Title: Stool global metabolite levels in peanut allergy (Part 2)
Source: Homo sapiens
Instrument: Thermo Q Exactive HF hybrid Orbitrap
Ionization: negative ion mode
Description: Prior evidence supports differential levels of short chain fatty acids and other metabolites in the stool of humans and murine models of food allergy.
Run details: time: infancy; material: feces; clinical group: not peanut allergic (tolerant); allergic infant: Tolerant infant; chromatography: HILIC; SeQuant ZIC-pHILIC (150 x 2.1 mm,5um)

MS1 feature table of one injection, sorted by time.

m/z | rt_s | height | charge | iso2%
145.050 | 413 | 8.1e4 | - | -
155.001 | 413 | 7.5e4 | - | -
371.098 | 413 | 4.1e4 | - | -
76.969 | 413 | 4.0e4 | - | -
233.067 | 414 | 1.5e5 | - | -
116.071 | 414 | 9.9e4 | - | -
325.026 | 414 | 6.0e4 | - | -
144.975 | 415 | 2.8e5 | - | -
90.970 | 415 | 7.7e4 | - | -
404.131 | 415 | 7.7e4 | - | -
301.140 | 415 | 7.1e4 | - | -
344.182 | 415 | 6.6e4 | - | -
463.220 | 415 | 6.1e4 | - | -
173.045 | 415 | 5.6e4 | - | -
171.113 | 415 | 5.2e4 | - | -
147.045 | 415 | 4.8e4 | - | -
269.078 | 415 | 4.3e4 | - | -
114.936 | 415 | 4.0e4 | - | -
103.020 | 417 | 2.6e5 | - | -
133.021 | 417 | 2.1e5 | - | -
297.094 | 417 | 1.2e5 | - | -
135.054 | 417 | 8.4e4 | - | -
123.901 | 417 | 5.9e4 | - | -
235.046 | 417 | 5.6e4 | - | -
326.019 | 417 | 4.3e4 | - | -
143.107 | 418 | 1.5e5 | - | -
306.058 | 418 | 1.1e5 | 1 | -
115.076 | 418 | 8.3e4 | - | -
163.061 | 418 | 8.0e4 | - | -
350.109 | 418 | 5.6e4 | - | -
94.996 | 418 | 4.2e4 | - | -
156.066 | 418 | 4.0e4 | - | -
164.109 | 419 | 2.1e5 | 1 | -
164.035 | 419 | 1.2e5 | - | -
289.140 | 419 | 9.0e4 | - | -
171.138 | 419 | 6.8e4 | - | -
162.065 | 419 | 5.8e4 | - | -
302.105 | 419 | 5.6e4 | - | -
265.093 | 419 | 5.3e4 | - | -
395.167 | 419 | 4.7e4 | - | -
176.038 | 419 | 4.4e4 | - | -
164.033 | 421 | 2.1e5 | - | -
121.057 | 421 | 1.6e5 | - | -
85.028 | 421 | 9.2e4 | - | -
125.035 | 421 | 6.3e4 | - | -
213.007 | 421 | 5.8e4 | - | -
93.018 | 421 | 3.7e4 | - | -
116.071 | 422 | 1.3e5 | - | -
130.087 | 422 | 1.3e5 | - | -
240.054 | 422 | 7.0e4 | - | -
101.023 | 422 | 6.3e4 | - | -
245.084 | 422 | 5.8e4 | - | -
144.030 | 422 | 4.7e4 | - | -
148.061 | 422 | 3.9e4 | - | -
368.120 | 422 | 3.7e4 | - | -
185.093 | 423 | 1.0e5 | - | -
304.151 | 423 | 9.3e4 | 1 | -
245.139 | 423 | 9.1e4 | - | -
270.067 | 423 | 7.6e4 | - | -
80.011 | 423 | 7.3e4 | - | -
166.957 | 423 | 6.8e4 | - | -
173.095 | 423 | 5.5e4 | - | -
327.167 | 423 | 5.4e4 | - | -
204.064 | 423 | 4.5e4 | - | -
237.078 | 423 | 4.0e4 | - | -
134.047 | 423 | 3.7e4 | - | -
277.110 | 425 | 2.8e5 | 1 | -
133.078 | 425 | 2.4e5 | - | -
197.045 | 425 | 1.4e5 | - | -
160.098 | 425 | 1.3e5 | - | -
91.027 | 425 | 7.2e4 | - | -
405.206 | 425 | 7.0e4 | - | -
274.098 | 425 | 7.0e4 | - | -
217.083 | 425 | 6.0e4 | - | -
270.046 | 425 | 5.9e4 | - | -
95.979 | 425 | 5.9e4 | - | -
248.054 | 425 | 4.8e4 | - | -
222.099 | 425 | 4.2e4 | - | -
144.038 | 425 | 4.0e4 | - | -
118.058 | 425 | 4.0e4 | - | -
216.033 | 425 | 4.0e4 | - | -
133.022 | 426 | 2.8e5 | - | -
160.024 | 426 | 1.8e5 | - | -
98.024 | 426 | 1.2e5 | - | -
115.076 | 426 | 9.3e4 | - | -
147.045 | 426 | 8.8e4 | - | -
92.021 | 426 | 5.8e4 | - | -
96.969 | 426 | 5.5e4 | - | -
96.976 | 426 | 5.0e4 | - | -
74.024 | 428 | 6.8e4 | - | -
276.114 | 428 | 6.7e4 | - | -
94.963 | 428 | 4.3e4 | - | -
129.055 | 428 | 4.1e4 | - | -
135.031 | 429 | 2.8e5 | - | -
275.094 | 429 | 2.7e5 | 1 | -
89.008 | 429 | 2.6e5 | - | -
231.068 | 429 | 1.5e5 | - | -
227.080 | 429 | 8.0e4 | 2 | -
76.969 | 429 | 5.9e4 | - | -
166.025 | 429 | 5.1e4 | - | -
